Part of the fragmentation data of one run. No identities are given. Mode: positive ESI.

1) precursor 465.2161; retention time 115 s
strong (>30%): 235.1480 331.1467 220.1240
medium (5-30%): 237.1634 259.0158 197.0727 223.1499 119.0853 281.1106 313.1345

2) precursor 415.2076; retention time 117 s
strong (>30%): 415.2112 184.0728 309.2095 119.0845
medium (5-30%): 327.2254 240.0996 296.0658 192.9561 162.9407 210.9704

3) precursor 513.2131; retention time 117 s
strong (>30%): 457.1524 513.2147
medium (5-30%): 184.0744
weak (<5%): 185.0772 186.0756 393.1689

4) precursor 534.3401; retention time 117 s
strong (>30%): 534.3468
medium (5-30%): 475.2667 474.2670 499.1901 475.2872 499.1327
weak (<5%): 161.1011 281.0493 104.1058 517.2644

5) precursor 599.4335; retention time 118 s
strong (>30%): 319.1941 599.4401
medium (5-30%): 337.2043 526.2859 219.1747 435.1689 512.3663 470.2248 179.1071 346.1755

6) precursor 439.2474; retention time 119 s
strong (>30%): 319.1941 439.2489
medium (5-30%): 337.2049 379.2155 135.0797 263.1277 161.1337 133.0648 207.1006 305.1781

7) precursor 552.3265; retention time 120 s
strong (>30%): 119.0856 237.1604 535.3170 552.3280 535.2949
medium (5-30%): 235.1468 341.0344 496.2753 492.1620 237.1746

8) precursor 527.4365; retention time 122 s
strong (>30%): 527.4313
medium (5-30%): 423.1715 59.0611 401.9843 467.1515 433.3766 369.2106 510.3983 492.3274
weak (<5%): 510.2862

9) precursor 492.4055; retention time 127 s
strong (>30%): 475.2978 363.1711 419.2325 307.1093 475.3738
medium (5-30%): 251.0478 439.3562 492.4027 251.2013 436.1674

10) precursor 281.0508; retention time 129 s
strong (>30%): 281.0522 265.0188 248.9884
medium (5-30%): 207.0341 266.9992
weak (<5%): 73.0477 250.9677 205.0147 190.9976 192.9819

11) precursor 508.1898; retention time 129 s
strong (>30%): 491.2219 379.0966 435.1596 378.0932 508.1839 434.1560 490.2261 322.0325
medium (5-30%): 323.0354 104.1083

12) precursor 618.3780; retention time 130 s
strong (>30%): 618.3779
medium (5-30%): 88.1131
weak (<5%): 531.2797 505.0859 119.0869 88.0773 531.2539

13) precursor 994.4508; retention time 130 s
strong (>30%): 489.2161 433.1539 994.4503 506.2419
medium (5-30%): 977.4206 865.3006 377.0911 921.3641

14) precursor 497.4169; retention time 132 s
strong (>30%): 377.1969 497.4164 184.0744 395.2079
medium (5-30%): 437.2116 479.3439 461.4059 455.2131 443.3885 455.2382

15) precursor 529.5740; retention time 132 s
strong (>30%): 470.3037 341.3065 512.4525
medium (5-30%): 511.4307 184.0734 346.3138 493.3998 397.3073 130.0099 511.4051

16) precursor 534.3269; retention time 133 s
strong (>30%): 433.1548 237.1636
medium (5-30%): 517.2963 499.1191 377.0863 119.0854 534.3289 517.1431 120.0890 244.9973

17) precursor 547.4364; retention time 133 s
strong (>30%): 488.2826 342.3080
medium (5-30%): 146.9815 59.0626 547.4348 487.2801 341.3058
weak (<5%): 487.3064 86.0969 286.2859

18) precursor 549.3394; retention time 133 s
strong (>30%): 532.2778 119.0858
medium (5-30%): 120.0890 398.2043 263.1278 133.0647 264.1304 412.1835
weak (<5%): 397.2001 531.2748

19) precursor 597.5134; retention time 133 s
strong (>30%): 537.2812
medium (5-30%): 561.4841 579.4891 562.4785 597.5066 553.2609 597.5211 553.2487 555.3032 537.2420

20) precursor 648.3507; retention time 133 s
strong (>30%): 118.0848 648.3480
medium (5-30%): 184.0798 468.1641 531.2690 588.4029 631.4262 588.1924 588.2892 532.1233

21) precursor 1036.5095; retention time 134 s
strong (>30%): 531.2736 548.3003 1036.5083
medium (5-30%): 397.2009
weak (<5%): 119.0868 411.1820 307.1165 524.3737 529.5659

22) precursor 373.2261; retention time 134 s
strong (>30%): 295.1962 355.2202 313.2019
medium (5-30%): 313.2218 175.0066 323.7588 271.9378 119.0871
weak (<5%): 356.1121 268.9987

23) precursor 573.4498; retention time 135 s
strong (>30%): 453.1833 471.1937
medium (5-30%): 513.3285 513.2053 256.9653 531.3287 289.1499
weak (<5%): 555.4464 543.3459 274.9691

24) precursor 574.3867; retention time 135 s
strong (>30%): 574.3942 514.3362 454.1917
medium (5-30%): 471.2075 472.1833 184.0694 556.4210 453.1703 454.1723 514.2016

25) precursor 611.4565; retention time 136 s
strong (>30%): 295.1940 551.4346 313.2038
medium (5-30%): 611.4484 576.4654 594.4791 569.4387 355.2170 558.4607 553.2557

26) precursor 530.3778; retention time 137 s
strong (>30%): 530.3770
medium (5-30%): 471.3049 341.3048
weak (<5%): 274.2658 347.3086 427.2663 495.3579 513.1993 104.1088 489.3411

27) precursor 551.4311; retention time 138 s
strong (>30%): 534.2888 295.1933 551.4354 313.2061 119.0852
medium (5-30%): 238.1657 237.1635 120.0891 309.1378 383.1399

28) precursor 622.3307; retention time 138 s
strong (>30%): 184.0721 503.2456 104.1078 506.3007 617.4777 459.2267 451.0011
medium (5-30%): 605.2859 236.9913 587.4728

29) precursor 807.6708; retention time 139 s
strong (>30%): 551.4324 295.1954
medium (5-30%): 633.4305 807.6639 687.3461 747.4092 747.4313 651.4376 551.3845 313.1979

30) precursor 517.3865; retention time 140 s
strong (>30%): 517.3841 461.1821 405.1197 237.1644
medium (5-30%): 369.1657 223.0513 301.2098 279.1209 239.1612 321.2311

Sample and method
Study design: Plasma lipidomics of patients with metabolic syndrome across several clinic visits, compared with control subjects. Pooled plasma, experiment pools and lipid standards serve as quality controls.
Run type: pooled QC
Title: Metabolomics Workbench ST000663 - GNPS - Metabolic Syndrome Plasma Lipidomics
